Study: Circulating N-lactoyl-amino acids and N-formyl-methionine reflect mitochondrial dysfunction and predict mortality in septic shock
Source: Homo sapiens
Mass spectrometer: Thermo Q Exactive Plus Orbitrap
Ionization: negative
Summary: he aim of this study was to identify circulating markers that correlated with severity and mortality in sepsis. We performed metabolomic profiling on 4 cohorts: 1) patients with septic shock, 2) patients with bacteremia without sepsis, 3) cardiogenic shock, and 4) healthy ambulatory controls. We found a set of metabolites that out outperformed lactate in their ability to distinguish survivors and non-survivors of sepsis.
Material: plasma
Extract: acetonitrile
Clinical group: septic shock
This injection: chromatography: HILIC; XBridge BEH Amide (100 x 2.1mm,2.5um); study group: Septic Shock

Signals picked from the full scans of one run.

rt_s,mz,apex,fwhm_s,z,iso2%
316,96.960,1.7e5,6,-,-
316,230.103,1.5e5,7,-,-
316,112.999,1.3e5,9,-,-
316,129.092,5.8e4,9,-,-
318,101.061,1.0e6,16,-,-
318,124.015,9.9e5,5,-,-
318,573.276,4.7e5,5,-,-
318,525.060,2.9e5,5,-,-
318,334.042,2.6e5,6,-,-
318,127.015,5.4e4,11,-,-
319,209.067,3.4e5,6,-,-
319,81.009,1.3e5,6,-,-
319,312.059,1.1e5,6,-,-
319,156.012,8.8e4,13,-,-
319,128.072,6.7e4,13,-,-
319,126.905,6.0e4,12,-,-
320,329.099,8.3e5,5,-,-
320,333.069,8.0e5,5,-,-
320,266.946,7.5e5,6,-,-
320,211.028,7.2e5,8,-,-
320,529.250,6.8e5,5,-,-
320,322.083,6.5e5,5,-,-
320,171.041,4.6e5,7,-,-
320,246.100,3.5e5,20,-,-
320,293.114,1.5e5,5,-,-
320,114.936,1.2e5,13,-,-
320,266.070,1.1e5,6,-,-
320,250.982,8.7e4,6,-,-
320,92.026,8.3e4,12,-,-
321,191.020,7.9e5,6,-,-
321,147.030,6.8e5,6,-,-
321,219.052,6.0e5,5,-,-
321,142.992,3.2e5,4,-,-
321,239.024,2.1e5,4,-,-
321,96.009,1.5e5,13,-,-
322,160.061,9.9e5,4,-,-
322,372.130,4.0e5,5,-,-
322,321.113,3.2e5,5,-,-
322,157.062,2.6e5,6,-,-
322,169.062,2.3e5,5,-,-
322,125.900,9.7e4,9,-,-
324,366.109,6.5e5,6,-,-
324,590.995,5.8e5,6,1,20
324,394.135,5.2e5,4,-,-
324,379.145,2.7e5,5,-,-
324,264.072,2.6e5,7,-,-
324,146.082,2.5e5,5,-,-
324,236.861,2.4e5,6,-,-
324,141.067,1.8e5,4,-,-
324,106.041,4.5e4,12,-,-
324,123.056,4.5e4,8,-,-
325,225.062,2.3e5,5,-,-
325,95.986,6.4e4,5,-,-
326,343.074,6.9e5,6,-,-
326,191.056,6.7e5,5,-,-
326,156.981,6.0e5,14,-,-
326,181.072,4.8e5,5,-,-
326,277.033,4.5e5,6,-,-
326,435.031,3.6e5,6,-,-
326,156.978,3.4e5,12,-,-
326,168.991,3.1e5,6,-,-
326,200.033,2.3e5,6,-,-
326,217.012,1.9e5,6,-,-
326,233.007,1.7e5,10,-,-
326,283.053,1.6e5,6,-,-
326,441.051,1.4e5,6,-,-
326,212.033,8.6e4,4,-,-
326,205.052,6.2e4,6,-,-
326,112.017,4.9e4,5,-,-
327,156.925,8.7e5,5,-,-
327,238.994,4.5e5,13,-,-
327,434.948,4.1e5,7,-,-
327,187.001,4.0e5,7,-,-
327,648.853,3.4e5,13,-,-
327,492.855,2.7e5,14,-,-
327,190.011,2.4e5,15,-,-
327,264.998,1.7e5,11,-,-
327,214.049,1.5e5,13,-,-
327,289.033,1.2e5,5,-,-
327,392.938,1.1e5,19,-,-
327,546.824,6.5e4,6,-,-
327,492.837,6.1e4,6,-,-
328,686.811,8.9e5,12,1,43
328,588.834,7.5e5,13,-,-
328,336.971,6.4e5,12,-,-
328,550.878,5.2e5,13,-,-
328,784.787,4.6e5,12,1,50
328,338.929,3.6e5,12,-,-
328,650.852,2.0e5,12,-,-
328,532.925,1.8e5,7,-,-
328,882.765,1.4e5,10,-,-
328,230.043,1.3e5,8,-,-
328,844.828,1.0e5,6,-,-
328,340.927,8.6e4,12,-,-
328,71.878,5.0e4,7,-,-
329,452.902,7.2e5,13,1,28
329,508.886,5.7e5,13,1,17
329,744.853,4.7e5,9,1,54
329,356.940,4.4e5,12,-,-
329,433.906,3.9e5,10,-,-
329,354.925,3.6e5,14,-,-
329,237.953,3.6e5,10,-,-
329,454.919,3.5e5,12,-,-
329,90.046,3.3e5,6,-,-
329,590.833,2.9e5,13,-,-
329,144.973,2.4e5,13,-,-
329,143.970,2.3e5,13,-,-
329,552.896,2.2e5,8,-,-
329,158.982,2.2e5,13,-,-
329,436.906,2.1e5,12,-,-
329,108.013,1.9e5,5,-,-
329,842.828,1.9e5,7,-,-
329,171.006,1.7e5,13,-,-
329,240.952,1.5e5,8,-,-
329,158.069,1.3e5,10,-,-
329,155.924,1.3e5,10,-,-
329,884.762,1.2e5,8,-,-
329,338.969,1.2e5,10,-,-
329,435.905,1.0e5,10,-,-
329,400.931,8.9e4,8,-,-
329,356.923,7.9e4,10,-,-
329,328.900,6.9e4,10,-,-
329,980.741,6.4e4,6,-,-
331,228.028,4.9e5,6,-,-
331,132.946,3.3e5,14,-,-
331,187.109,3.2e5,5,-,-
331,604.865,3.0e5,13,1,48
331,158.984,2.2e5,13,-,-
331,122.960,1.6e5,8,-,-
331,285.086,1.6e5,6,-,-
331,742.777,9.0e4,10,-,-
332,417.018,9.6e5,3,-,-
332,173.053,8.0e5,6,-,-
332,172.012,8.0e5,6,-,-
332,414.008,7.6e5,5,-,-
332,342.971,7.6e5,6,-,-
332,319.041,6.3e5,3,-,-
332,440.948,6.0e5,6,-,-
332,316.031,5.7e5,5,-,-
332,514.995,5.7e5,5,-,-
332,511.985,5.6e5,3,-,-
332,577.925,5.2e5,6,-,-
332,191.007,5.0e5,6,-,-
332,156.968,4.9e5,9,-,-
332,289.003,4.2e5,6,-,-
332,678.912,4.1e5,6,-,-
332,157.014,3.7e5,13,-,-
332,169.002,3.7e5,5,-,-
332,93.055,3.5e5,5,-,-
332,92.048,3.4e5,6,-,-
332,175.012,3.4e5,5,-,-
332,147.017,3.3e5,6,-,-
332,538.925,2.6e5,6,-,-
332,437.938,2.5e5,5,-,-
332,187.997,2.3e5,5,-,-
332,190.025,2.0e5,6,-,-
332,675.903,2.0e5,6,-,-
332,535.915,1.6e5,5,-,-
332,119.045,1.6e5,5,-,-
332,718.847,1.5e5,6,-,-
332,344.969,1.5e5,6,-,-
332,386.961,1.4e5,5,-,-
332,513.984,1.4e5,5,-,-
332,144.007,1.4e5,5,-,-
332,293.919,1.3e5,14,-,-
332,375.009,1.2e5,9,-,-
332,531.883,1.2e5,8,-,-
332,134.944,1.2e5,14,-,-
332,776.889,1.1e5,5,-,-
332,199.038,1.0e5,12,-,-
332,115.984,8.6e4,19,-,-
332,551.881,8.5e4,9,-,-
332,312.941,8.0e4,9,-,-
332,314.931,7.5e4,13,-,-
332,690.810,7.4e4,10,-,-
332,219.052,7.3e4,7,-,-
332,341.959,7.3e4,5,-,-
332,260.065,6.9e4,5,-,-
332,592.831,6.3e4,10,-,-
332,99.976,4.3e4,10,-,-
333,370.078,6.9e5,5,-,-
333,97.977,5.3e5,13,-,-
333,257.066,4.7e5,6,-,-
333,268.104,4.7e5,10,-,-
333,277.134,4.3e5,9,-,-
333,263.095,4.0e5,5,-,-
333,339.961,3.9e5,6,-,-
333,170.043,3.3e5,6,-,-
333,326.940,3.2e5,5,-,-
333,408.034,3.0e5,5,-,-
333,170.033,2.9e5,6,-,-
333,244.994,2.8e5,6,-,-
333,424.917,2.7e5,6,-,-
333,156.971,2.2e5,12,-,-
333,285.993,2.0e5,7,-,-
333,274.124,2.0e5,9,-,-
333,680.912,2.0e5,5,-,-
333,552.877,2.0e5,14,-,-
333,579.925,1.9e5,5,-,-
333,484.938,1.7e5,6,-,-
